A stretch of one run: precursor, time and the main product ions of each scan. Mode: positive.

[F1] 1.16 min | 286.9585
strong (>30%): 204.8491 222.9682 224.9656
medium (5-30%): 124.9998 160.9768 170.1996 186.9924 188.9895 204.9337 251.7592 258.2625 261.1498 274.2552 284.0660

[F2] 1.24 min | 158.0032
strong (>30%): 106.9920 158.0028
medium (5-30%): 57.9602 73.9486 78.9972 83.1001 97.0077 98.0624 116.0833 120.0619 125.0028 149.0791
weak (<5%): 86.9245

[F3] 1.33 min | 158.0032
strong (>30%): 106.9920 158.0028
medium (5-30%): 57.9235 78.9971 83.9547 89.8686 97.0077 101.9743 116.0897 125.0027 125.8515
weak (<5%): 105.9118 147.0710

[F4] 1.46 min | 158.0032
strong (>30%): 106.9920 158.0028
medium (5-30%): 65.8915 78.9949 78.9970 97.0076 125.0028 125.8371 130.1309 148.0232

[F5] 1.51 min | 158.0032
strong (>30%): 106.9920 158.0028
medium (5-30%): 55.0404 71.0166 78.9973 97.0078 125.0025 125.8436
weak (<5%): 55.0306 81.9760 110.8803 129.9906 136.0555

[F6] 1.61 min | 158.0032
strong (>30%): 106.9920 158.0028
medium (5-30%): 62.0282 74.0378 76.0573 78.9969 80.8891 97.0079 99.8686 107.9327 117.0765 125.0026 125.8473 130.0084

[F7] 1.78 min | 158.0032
strong (>30%): 106.9921 158.0028
medium (5-30%): 57.0121 60.0858 61.9334 76.0146 78.9969 97.0076 99.0106 117.9614 118.1119 125.0026 133.1787 138.9814

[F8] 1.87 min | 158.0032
strong (>30%): 106.9920 158.0028
medium (5-30%): 51.9825 72.9798 77.8950 78.9970 86.8683 97.0077 99.0596 121.1268 125.0027 137.0764 142.1088
weak (<5%): 83.9414

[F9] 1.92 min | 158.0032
strong (>30%): 106.9921 158.0028
medium (5-30%): 58.0621 75.0030 78.9971 96.9805 97.0076 100.9611 118.0030 125.0026
weak (<5%): 52.8931 52.9561 62.9339 81.0754

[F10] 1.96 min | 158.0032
strong (>30%): 106.9920 158.0027
medium (5-30%): 62.9105 66.0814 71.9322 97.0073 108.1281 125.0025 144.1252
weak (<5%): 88.1102

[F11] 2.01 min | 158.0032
strong (>30%): 106.9920 158.0028
medium (5-30%): 78.9971 97.0077 125.0026 127.8513
weak (<5%): 82.9662 102.0309 113.1436

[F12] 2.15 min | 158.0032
strong (>30%): 106.9919 158.0028
medium (5-30%): 63.0067 72.9758 78.9301 78.9970 92.1178 95.9327 97.0077 111.8967 119.0833 125.0024 125.8446 133.1669

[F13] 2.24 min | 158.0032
strong (>30%): 106.9921 158.0028
medium (5-30%): 66.0541 78.9971 86.9311 97.0078 122.1151 125.0026 143.8127

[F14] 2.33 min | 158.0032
strong (>30%): 106.9920 158.0027
medium (5-30%): 78.9972 83.0611 91.9913 97.0078 115.0210 125.0024 125.8696 127.0880 127.9601 130.0077 148.1510 152.0279

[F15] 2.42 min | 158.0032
strong (>30%): 106.9920 158.0028
medium (5-30%): 78.9971 99.9374 125.0025 133.1720
weak (<5%): 52.0244 107.0187

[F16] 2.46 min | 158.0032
strong (>30%): 106.9920 158.0028
medium (5-30%): 60.9037 65.0888 68.0878 71.9212 72.9809 78.9971 87.8944 97.0076 114.0176 123.8931 125.0026 133.1774

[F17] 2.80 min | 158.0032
strong (>30%): 106.9920 158.0028
medium (5-30%): 83.8768 97.0076 108.9919 125.0025 130.0078 133.1595 143.8138
weak (<5%): 58.9347 68.0903 109.0701 117.8676 124.0994

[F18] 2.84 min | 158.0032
strong (>30%): 106.9920 158.0028
medium (5-30%): 74.9687 78.9970 97.0080 98.9846 107.9664 108.8978 109.0487 125.0027

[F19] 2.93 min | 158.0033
strong (>30%): 106.9920 158.0028
medium (5-30%): 53.9598 59.0321 78.9970 93.9669 97.0076 106.8701 111.9862 125.0027 125.8356 132.1077
weak (<5%): 80.9356

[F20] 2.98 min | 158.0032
strong (>30%): 106.9920 158.0029
medium (5-30%): 63.9782 78.9971 82.0453 97.0079 117.0867 125.0025 125.9336 141.9991 143.8110

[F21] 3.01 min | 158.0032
strong (>30%): 106.9920 158.0029
medium (5-30%): 78.9970 86.0296 88.0327 97.0077 125.0027 125.1344 130.0079 136.0315 138.0492 152.8352
weak (<5%): 77.0374

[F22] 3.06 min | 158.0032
strong (>30%): 106.9920 158.0027
medium (5-30%): 53.0183 58.0464 62.9946 72.0753 78.9970 91.0436 93.0698 97.0077 122.9417 125.0025 133.1610

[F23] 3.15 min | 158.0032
strong (>30%): 106.9921 158.0028
medium (5-30%): 59.9551 75.9437 78.9972 82.0182 87.9238 97.8891 108.0250 120.9921 121.0932 125.0026 140.0778 145.9653

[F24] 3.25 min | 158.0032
strong (>30%): 106.9920 158.0028
medium (5-30%): 63.0392 67.9791 78.9971 83.0594 88.0758 91.0427 97.0078 101.8986 125.0024 131.1005 143.8142

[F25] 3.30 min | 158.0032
strong (>30%): 106.9921 158.0029
medium (5-30%): 78.9971 81.9116 83.0606 97.0076 102.8485 107.8717 125.0025 125.8543 129.8566 144.1802

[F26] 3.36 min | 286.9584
strong (>30%): 204.8472 222.9687 224.9659
medium (5-30%): 124.9998 160.9765 162.9735 186.9923 204.7613 204.9320 252.0011 258.3102 274.2558 284.0667 286.9582

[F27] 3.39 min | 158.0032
strong (>30%): 106.9919 158.0028
medium (5-30%): 55.9075 77.9041 78.9970 83.8966 90.0924 91.9780 97.0077 101.8668 123.0236 125.0027 130.8383

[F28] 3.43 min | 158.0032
strong (>30%): 106.9921 158.0028
medium (5-30%): 52.0713 71.0383 78.9972 85.9424 97.0077 104.0277 112.8873 125.0028 144.1279 149.9187

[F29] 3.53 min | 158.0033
strong (>30%): 106.9919 158.0027
medium (5-30%): 60.9004 68.9632 73.0876 78.9974 81.8674 85.0467 97.0076 118.1049 125.0025

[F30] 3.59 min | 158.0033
strong (>30%): 106.9920 158.0027
medium (5-30%): 63.9428 71.0165 71.9029 78.9970 107.0908 108.8836 112.0860 113.0935 125.0025 131.1699 133.1780 136.8768

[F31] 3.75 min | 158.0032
strong (>30%): 106.9921 158.0027
medium (5-30%): 56.0471 78.9972 81.0023 81.0036 97.0079 99.1064 119.0969 125.0027
weak (<5%): 96.0729 102.0130

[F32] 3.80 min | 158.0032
strong (>30%): 106.9921 158.0028
medium (5-30%): 51.0139 52.0801 68.0326 74.9413 78.9971 79.0351 93.0665 97.0077 111.0568 156.1487

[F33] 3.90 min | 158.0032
strong (>30%): 106.9920 158.0028
medium (5-30%): 78.9971 82.9411 97.0077 106.1087 107.8625 125.0026 127.8983 130.0075 133.1718 145.8648

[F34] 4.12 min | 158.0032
strong (>30%): 106.9921 158.0028
medium (5-30%): 55.9786 78.9970 82.1015 97.0076 109.1247 116.9670 118.8373 123.1304 123.1325 125.0026

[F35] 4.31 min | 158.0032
strong (>30%): 106.9920 158.0028
medium (5-30%): 56.9878 58.0388 71.0165 71.9649 75.0869 78.9970 97.0074 105.8912 125.0026 125.8502 130.9012 138.0522

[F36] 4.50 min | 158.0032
strong (>30%): 106.9920 158.0028
medium (5-30%): 61.0334 64.9811 66.9780 75.0117 75.1101 78.9971 81.8914 83.0608 97.0079 125.0025 127.8467 136.1319

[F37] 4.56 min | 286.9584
strong (>30%): 204.8476 222.9689 224.9664
medium (5-30%): 98.9846 111.8483 125.0004 160.9771 162.9747 186.9930 195.0868 204.7626 258.2819 260.7174 284.0670

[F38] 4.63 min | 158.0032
strong (>30%): 158.0028
medium (5-30%): 61.0897 80.1064 89.0771 97.0078 103.9617 106.9921 118.0822 125.0026

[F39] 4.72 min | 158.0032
strong (>30%): 106.9920 158.0028
medium (5-30%): 78.9970 79.9115 96.9165 101.9074 111.9118 113.0048 114.9090 117.1238 125.0030 125.8398 130.0081
weak (<5%): 50.9064

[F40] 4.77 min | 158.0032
strong (>30%): 158.0028
medium (5-30%): 52.0279 55.0411 60.0557 73.9112 82.0244 97.0078 106.9922 125.0025 125.8521 152.0556

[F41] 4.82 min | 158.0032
strong (>30%): 158.0028
medium (5-30%): 75.8932 79.0005 80.0953 89.9183 97.0075 106.0511 106.9919 109.9820 117.9893 121.0583 125.0027 125.8524 155.9940

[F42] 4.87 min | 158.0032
strong (>30%): 106.9921 158.0028
medium (5-30%): 70.9285 78.9972 97.0073 102.0322 125.0027 130.0084

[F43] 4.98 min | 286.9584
strong (>30%): 204.8417 222.9690 224.9660
medium (5-30%): 125.0001 128.8262 160.9771 165.0833 186.9919 188.9891 204.7572 204.9277 251.0374 284.0661 286.9577

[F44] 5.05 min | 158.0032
strong (>30%): 158.0029
medium (5-30%): 82.0742 84.1164 87.9285 95.0182 97.0077 102.0346 106.9654 106.9920 111.9010 125.0022 125.8589 143.8180

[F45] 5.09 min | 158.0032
strong (>30%): 158.0027
medium (5-30%): 69.0103 78.9972 81.0874 97.0072 105.8663 106.9920 125.0029 128.0392 142.1600 145.1001

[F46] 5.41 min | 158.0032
strong (>30%): 158.0027
medium (5-30%): 74.0173 82.0155 85.9282 106.9920 120.0590 125.0026 133.1741 146.1393 147.9911
weak (<5%): 67.0493

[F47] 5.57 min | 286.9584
strong (>30%): 204.8463 222.9689 224.9662
medium (5-30%): 90.0993 98.9843 111.8982 112.8850 125.0001 160.9769 162.9736 186.9922 204.7614 274.2572 284.0676

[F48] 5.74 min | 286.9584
strong (>30%): 160.9767 204.8468 222.9686 224.9657
medium (5-30%): 111.0562 125.0000 162.9737 186.9924 195.0845 197.2352 203.8399 204.0982 204.7622 284.0670

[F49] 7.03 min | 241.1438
strong (>30%): 227.1275
medium (5-30%): 195.0872 204.8408 209.1171

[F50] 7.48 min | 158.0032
strong (>30%): 106.9918 158.0027
medium (5-30%): 62.8884 70.0091 70.9533 96.9358 103.1082 125.0024 127.0725 129.0788

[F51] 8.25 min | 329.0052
strong (>30%): 174.9921 250.9998 252.9969
medium (5-30%): 98.9842 176.9892 204.8405 249.9090 284.0663

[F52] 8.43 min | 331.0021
strong (>30%): 98.9842 176.9892 252.9968 254.9941
medium (5-30%): 174.9920 204.8276 204.8365 284.0668
weak (<5%): 198.9179

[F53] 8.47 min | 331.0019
strong (>30%): 176.9893 252.9968 254.9940
medium (5-30%): 98.9842 174.9920 204.8295 204.8385 284.0666

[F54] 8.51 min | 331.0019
strong (>30%): 176.9891 252.9967 254.9938
medium (5-30%): 98.9842 174.9920 204.8384 284.0665

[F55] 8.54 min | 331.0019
strong (>30%): 176.9892 252.9969 254.9939
medium (5-30%): 98.9842 174.9922 204.8360 284.0659
weak (<5%): 204.8269

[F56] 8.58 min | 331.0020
strong (>30%): 176.9892 252.9968 254.9939
medium (5-30%): 98.9843 174.9924 204.8341 284.0662

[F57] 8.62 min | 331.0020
strong (>30%): 176.9892 252.9968 254.9940
medium (5-30%): 98.9843 174.9921 195.0873 204.8236 204.8338 204.8454 284.0656 302.3756
weak (<5%): 153.1383 199.8162 200.2377

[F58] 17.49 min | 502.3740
strong (>30%): 204.8364 359.2068 391.2843
medium (5-30%): 173.2202 185.1142 204.8263 258.2982 274.2516 284.0666 291.2326 366.7457 373.2869 445.2650 472.4431

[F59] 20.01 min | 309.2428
strong (>30%): 204.8284 277.2159
medium (5-30%): 139.1560 203.1276 204.8141 204.8190 204.8440 258.2760 258.3076 259.2060 281.8855 284.0661 288.1481 302.8104

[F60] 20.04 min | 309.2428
strong (>30%): 204.8308 277.2160
medium (5-30%): 145.8379 195.0872 258.2453 259.2050 282.3071 284.0658
weak (<5%): 88.9731 99.0378 151.1767 180.1008 235.8153 266.3176

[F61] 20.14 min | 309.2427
strong (>30%): 204.8360 277.2156
medium (5-30%): 120.9023 195.0875 198.8988 198.9622 204.8270 220.0413 221.1793 249.8918 258.1525 258.3129 259.2036 284.0660

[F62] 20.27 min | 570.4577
strong (>30%): 371.2279
medium (5-30%): 204.8313 258.2602 274.2352 284.0674 335.0096 391.2843 472.4105
weak (<5%): 182.8882 204.8136 212.0184 244.1547 418.4650 454.7480

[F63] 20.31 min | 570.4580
strong (>30%): 371.2270
medium (5-30%): 154.9766 161.1519 204.8234 204.8323 249.8893 251.8460 258.3111 284.0661 391.2831 472.4434 537.5366
weak (<5%): 198.9515 294.1981

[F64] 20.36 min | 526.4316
strong (>30%): 327.2009
medium (5-30%): 204.8220 204.8319 204.8455 284.0659 373.2864 472.4448
weak (<5%): 360.7527 400.0342 418.4969

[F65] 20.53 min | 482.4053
strong (>30%): 283.1745
medium (5-30%): 204.8333 258.1587 284.0651 335.0272 391.2834 418.4913 472.4394
weak (<5%): 200.9990 204.9174 258.3235

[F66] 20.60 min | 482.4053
strong (>30%): 283.1750 391.2843
medium (5-30%): 161.1479 204.8312 204.9159 258.2951 284.0663 335.0079 472.4140
weak (<5%): 198.9470 365.0068 424.7568 455.4869 460.9866

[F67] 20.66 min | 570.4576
strong (>30%): 371.2275
medium (5-30%): 204.8234 204.8327 204.9173 258.2747 258.2911 284.0671 391.2836 506.4754
weak (<5%): 315.7880 371.7465 389.2049 475.3622 551.0614

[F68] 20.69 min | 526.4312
strong (>30%): 327.2010
medium (5-30%): 204.8297 249.8732 284.0663 335.0132 391.2839
weak (<5%): 161.1532 204.9141 413.0167 426.3013 513.8537

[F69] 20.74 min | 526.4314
strong (>30%): 327.2012
medium (5-30%): 204.8197 204.8288 284.0663 391.2843 472.4385
weak (<5%): 302.3590

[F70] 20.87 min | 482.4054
strong (>30%): 283.1748
medium (5-30%): 204.8233 204.8326 284.0670 389.4716 391.2835 472.4484
weak (<5%): 221.1612 241.1161 249.8896 258.1775 259.7149 260.9541 328.8751

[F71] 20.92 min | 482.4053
strong (>30%): 283.1756
medium (5-30%): 204.8330 284.0676 391.2843
weak (<5%): 258.2516 389.4365 389.4520 427.2421

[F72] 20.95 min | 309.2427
strong (>30%): 204.8311 277.2157
medium (5-30%): 89.0523 155.1770 203.1265 259.2053 274.2502 284.0658 301.2245
weak (<5%): 82.9098 118.0048 156.0600 169.8225 218.1971

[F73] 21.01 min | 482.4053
strong (>30%): 204.8338 283.1746
medium (5-30%): 128.9186 163.0988 202.1653 204.9191 209.9665 258.2959 264.9518 284.0661 335.0081 418.4773 419.5068 472.4218

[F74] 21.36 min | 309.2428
strong (>30%): 204.8302 277.2163
medium (5-30%): 190.0884 203.1283 204.0705 204.8220 204.8455 212.9640 214.0704 241.1954 258.3187 274.0971 284.0666 302.3756

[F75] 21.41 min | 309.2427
strong (>30%): 204.8274 277.2157
medium (5-30%): 161.1418 203.1280 204.8178 204.8398 204.9125 216.0906 220.0290 251.8410 258.3236 284.0663 284.8233
weak (<5%): 138.1096

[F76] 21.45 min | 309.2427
strong (>30%): 204.8306 277.2158
medium (5-30%): 130.0626 162.9849 198.9422 202.2576 203.1281 204.8214 230.9216 231.0679 258.3230 274.2454 284.0660 302.3532

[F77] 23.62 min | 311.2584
strong (>30%): 204.8266 279.2314
medium (5-30%): 125.8591 185.8766 203.1281 204.8186 233.2262 243.2112 251.7522 258.2941 261.2211 283.0612 284.0660 285.7037

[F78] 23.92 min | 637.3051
strong (>30%): 581.2412
medium (5-30%): 204.8257 251.7613 284.0664 391.2836 472.4278 525.1802
weak (<5%): 189.1547 258.2441 274.2461 335.0212 373.2747 389.4645 459.0678

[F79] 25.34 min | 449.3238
strong (>30%): 204.8152 319.1871
medium (5-30%): 133.1696 204.8062 204.8242 204.9013 204.9698 284.0654 302.3558 335.0193 389.4246 389.4738 391.2834 418.4861

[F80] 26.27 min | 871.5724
strong (>30%): 871.5717
medium (5-30%): 284.0667 342.8100 389.4810 391.2845 472.4267 495.6692 563.2955 593.2758 606.7832 777.8594 805.8594 818.2876 840.7997

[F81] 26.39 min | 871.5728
strong (>30%): 871.5707
medium (5-30%): 240.0341 274.2238 284.0661 382.2193 389.4670 391.2834 418.4569 476.8616 593.2727 644.5881 710.1705 788.2144 830.8907

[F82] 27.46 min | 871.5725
strong (>30%): 871.5709
medium (5-30%): 284.0663 294.9124 391.2841 508.2090 537.5601 593.2743 805.8624
weak (<5%): 373.3019 467.6887 513.0134 721.7366 827.1651 842.4238

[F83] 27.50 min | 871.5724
strong (>30%): 871.5707
medium (5-30%): 256.3023 274.2452 284.0661 391.2852 408.4069 418.4904 472.4322 537.5230 593.2742 610.5262 715.6412 805.8510 839.8639

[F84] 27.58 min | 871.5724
strong (>30%): 871.5703
medium (5-30%): 284.0659 389.4663 391.2831 418.4726 533.2524 549.9531 593.2729 644.5845 805.8653
weak (<5%): 241.3052 248.3039 258.3141 500.3410

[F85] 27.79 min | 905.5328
strong (>30%): 905.5314
medium (5-30%): 249.8915 284.0660 335.0322 391.2835 399.0805 418.5003 440.3582 617.0681 745.0372 822.9828 839.9061 840.8361 847.7321

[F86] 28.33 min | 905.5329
strong (>30%): 905.5310
medium (5-30%): 251.7989 258.2877 284.0667 291.9719 349.4048 389.4744 391.2832 418.4759 432.7789 472.4178 644.5969 773.7509 870.0453

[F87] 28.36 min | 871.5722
strong (>30%): 871.5704
medium (5-30%): 258.3181 284.0662 391.2847 593.2740 805.8532
weak (<5%): 230.2206 249.8557 274.2179 302.3280 373.2390 725.4048 840.8077 864.7841

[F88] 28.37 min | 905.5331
strong (>30%): 905.5308
medium (5-30%): 271.1860 279.2048 284.0666 356.3449 373.2600 391.2836 472.4034 531.7258 537.4910 669.9469 754.1378 785.4493 805.8629

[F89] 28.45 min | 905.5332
strong (>30%): 905.5307
medium (5-30%): 249.8882 258.2754 284.0653 313.9632 330.1382 373.2898 391.2863 410.0055 418.4990 472.4449 617.0692 819.2427 841.1697

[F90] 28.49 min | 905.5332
strong (>30%): 905.5308
medium (5-30%): 249.8838 258.2990 274.2476 284.0663 391.0356 391.2821 418.4891 617.0552 805.8528 815.0005 834.3829 840.8345 862.0107

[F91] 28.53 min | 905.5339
strong (>30%): 905.5310
medium (5-30%): 284.0670 391.2832 537.5491 788.9183 862.0128
weak (<5%): 459.7935 483.1090 560.5155 646.1371 712.7362 723.3284 736.3028 802.0577

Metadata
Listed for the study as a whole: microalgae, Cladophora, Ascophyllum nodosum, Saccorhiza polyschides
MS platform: LTQ Orbitrap
Preparation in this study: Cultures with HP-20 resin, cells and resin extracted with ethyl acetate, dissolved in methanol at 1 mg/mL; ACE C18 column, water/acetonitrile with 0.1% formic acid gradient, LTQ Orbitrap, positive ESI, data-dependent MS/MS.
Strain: CCAP 909-3
Material: microalgal culture extract
Extract: ethyl acetate
Dataset: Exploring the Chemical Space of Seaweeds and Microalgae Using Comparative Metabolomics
